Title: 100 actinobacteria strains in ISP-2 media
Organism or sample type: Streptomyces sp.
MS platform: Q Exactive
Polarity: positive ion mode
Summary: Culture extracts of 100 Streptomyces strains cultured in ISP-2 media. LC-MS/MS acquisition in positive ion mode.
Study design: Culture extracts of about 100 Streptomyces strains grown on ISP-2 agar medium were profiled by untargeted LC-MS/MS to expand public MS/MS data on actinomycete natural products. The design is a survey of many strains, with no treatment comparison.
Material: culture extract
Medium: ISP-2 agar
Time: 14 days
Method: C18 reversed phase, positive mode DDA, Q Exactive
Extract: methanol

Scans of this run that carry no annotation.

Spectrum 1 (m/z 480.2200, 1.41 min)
#m/z	norm. int.
112.0870	27
115.0866	27
188.1030	165
251.1027	48
276.0980	66
293.1244	156
327.1775	65
344.2041	578
345.2073	58
480.2202	1000

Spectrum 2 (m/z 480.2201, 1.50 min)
#m/z	norm. int.
115.0866	27
131.0815	24
188.1030	161
251.1026	56
276.0979	69
293.1244	140
327.1776	66
344.2041	593
345.2076	48
480.2203	1000

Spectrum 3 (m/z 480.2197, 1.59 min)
#m/z	norm. int.
129.1022	51
188.1029	169
251.1028	68
276.0982	63
293.1245	134
302.1135	49
327.1777	72
344.2041	614
345.2072	44
480.2204	1000

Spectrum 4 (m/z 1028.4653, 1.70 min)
#m/z	norm. int.
214.1185	248
230.1137	1000
297.1561	238
301.1510	440
612.2261	231
711.2952	363
728.3227	234
764.3177	267
782.3323	489
799.3597	416

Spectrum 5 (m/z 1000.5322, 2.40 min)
#m/z	norm. int.
227.1027	539
230.1136	312
303.2027	464
310.1397	375
328.1504	401
438.1986	341
456.2091	695
584.3037	768
758.4045	1000
1000.5310	931

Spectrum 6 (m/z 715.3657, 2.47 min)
#m/z	norm. int.
129.1023	76
155.0814	74
200.1394	83
217.0823	74
256.1293	155
353.1458	87
371.1562	305
470.2244	229
488.2352	1000
489.2385	131

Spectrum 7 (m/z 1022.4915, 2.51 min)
#m/z	norm. int.
283.1402	25
397.1838	26
440.2266	17
512.2102	135
794.3437	22
879.4280	30
907.4252	37
925.4377	65
1005.4699	18
1022.4905	1000

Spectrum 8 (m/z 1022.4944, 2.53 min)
#m/z	norm. int.
283.1408	33
396.2263	17
415.1935	24
440.2263	20
512.2097	136
794.3420	20
879.4308	25
907.4239	42
925.4374	76
1022.4900	1000

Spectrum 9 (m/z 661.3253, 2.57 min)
#m/z	norm. int.
129.1022	128
191.0816	234
233.1320	260
261.1268	114
356.1277	1000
357.1307	104
377.2185	74
441.2168	208
469.2122	62
526.2328	74

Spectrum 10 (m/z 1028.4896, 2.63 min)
#m/z	norm. int.
129.1022	354
186.1237	386
244.0928	266
325.1507	245
454.1932	216
575.3035	255
750.3417	257
768.3522	459
897.3948	336
1028.4894	1000

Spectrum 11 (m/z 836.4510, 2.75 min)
#m/z	norm. int.
129.1022	463
228.1707	240
301.1500	62
436.2545	81
529.2981	148
533.2719	142
551.2822	341
608.3040	159
818.4401	179
836.4512	1000

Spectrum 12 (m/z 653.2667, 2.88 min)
#m/z	norm. int.
188.1030	74
288.0980	45
327.1776	78
344.2041	712
345.2075	54
422.1823	95
492.2200	61
609.2782	1000
610.2809	208
653.2682	400

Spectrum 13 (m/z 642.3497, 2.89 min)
#m/z	norm. int.
129.1023	112
155.0815	140
213.0871	118
229.1548	1000
230.1585	119
286.1761	268
300.1190	189
413.2030	237
414.2055	124
642.3542	141

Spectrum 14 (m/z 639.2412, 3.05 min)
#m/z	norm. int.
115.0866	83
188.1029	105
292.0842	64
293.0919	50
390.1448	1000
391.1485	123
434.1346	88

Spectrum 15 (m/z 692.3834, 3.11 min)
#m/z	norm. int.
215.1391	154
243.1340	273
257.1495	299
326.1710	1000
344.1815	132
386.1925	151
451.2192	101
469.2295	660
487.2401	114
582.3130	194

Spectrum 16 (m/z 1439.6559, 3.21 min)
#m/z	norm. int.
159.9560	57
440.2260	68
512.2089	165
533.2359	105
542.7452	44
936.6519	52
1058.2529	45
1061.3225	46
1194.4174	56
1439.6541	1000

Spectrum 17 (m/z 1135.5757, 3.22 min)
#m/z	norm. int.
126.1700	30
132.1529	16
512.2101	141
663.2747	23
766.3587	17
777.3131	18
879.4329	27
907.4227	27
1022.4874	31
1135.5741	1000

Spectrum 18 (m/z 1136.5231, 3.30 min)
#m/z	norm. int.
284.1241	611
369.2134	232
397.2081	631
468.2817	156
496.2766	403
610.3191	116
625.3193	160
825.4349	1000
826.4388	171
923.4122	189

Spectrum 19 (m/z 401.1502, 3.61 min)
#m/z	norm. int.
265.0971	389
266.1049	1000
267.1085	75
355.1441	135
401.1496	852

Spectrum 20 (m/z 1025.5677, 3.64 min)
#m/z	norm. int.
245.1130	97
342.1816	160
455.2654	221
472.2922	129
555.3289	104
583.3239	705
682.3922	161
781.4597	273
827.4297	1000
828.4338	211

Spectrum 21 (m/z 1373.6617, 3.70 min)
#m/z	norm. int.
167.0815	84
212.1029	434
229.1547	1000
440.2502	397
516.2076	130
534.2193	352
605.2559	82
647.3060	87
916.4073	110
934.4152	167

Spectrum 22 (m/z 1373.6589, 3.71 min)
#m/z	norm. int.
167.0815	91
212.1029	411
229.1547	1000
440.2504	449
516.2083	144
534.2195	348
647.3041	91
821.3306	92
916.4032	93
934.4146	144

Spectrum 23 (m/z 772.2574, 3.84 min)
#m/z	norm. int.
231.0764	1000
232.0798	62
276.0980	94
404.1240	134
405.1555	121
424.1137	105
463.1935	141
468.1039	296
539.1561	162
585.1619	143

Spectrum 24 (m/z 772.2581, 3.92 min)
#m/z	norm. int.
231.0765	1000
232.0798	60
276.0979	94
405.1559	122
424.1139	96
463.1933	120
468.1038	324
525.1243	51
539.1561	179
585.1616	124

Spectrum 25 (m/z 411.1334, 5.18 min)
#m/z	norm. int.
339.1493	1000
340.1526	148
367.1442	268
368.1476	44
411.1340	560

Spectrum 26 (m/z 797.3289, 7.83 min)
#m/z	norm. int.
427.0828	889
428.0855	95
429.0975	48
455.0771	171
459.0735	75
473.0882	1000
474.0915	104
797.3293	278

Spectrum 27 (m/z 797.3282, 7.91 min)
#m/z	norm. int.
413.0669	774
414.0694	86
415.0826	54
427.0831	42
441.0617	168
459.0723	1000
460.0755	139
797.3293	293

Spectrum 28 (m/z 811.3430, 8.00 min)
#m/z	norm. int.
427.0827	797
428.0858	77
429.0982	50
455.0775	151
473.0883	1000
474.0910	115
551.5036	42
811.3451	320

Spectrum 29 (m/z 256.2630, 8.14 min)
#m/z	norm. int.
109.1012	68
113.0597	67
137.0961	750
139.0753	95
173.9847	163
179.1069	93
191.9718	80
215.0113	150
221.1174	66
256.2635	1000

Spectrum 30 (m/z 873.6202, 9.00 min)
#m/z	norm. int.
441.2976	892
442.3014	106
455.3131	1000
456.3167	144

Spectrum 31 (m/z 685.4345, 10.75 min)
#m/z	norm. int.
123.0416	154
137.0572	78
158.9641	172
226.9516	753
237.1094	58
240.9671	240
267.1199	45
362.9273	47
537.4882	57
685.4359	1000
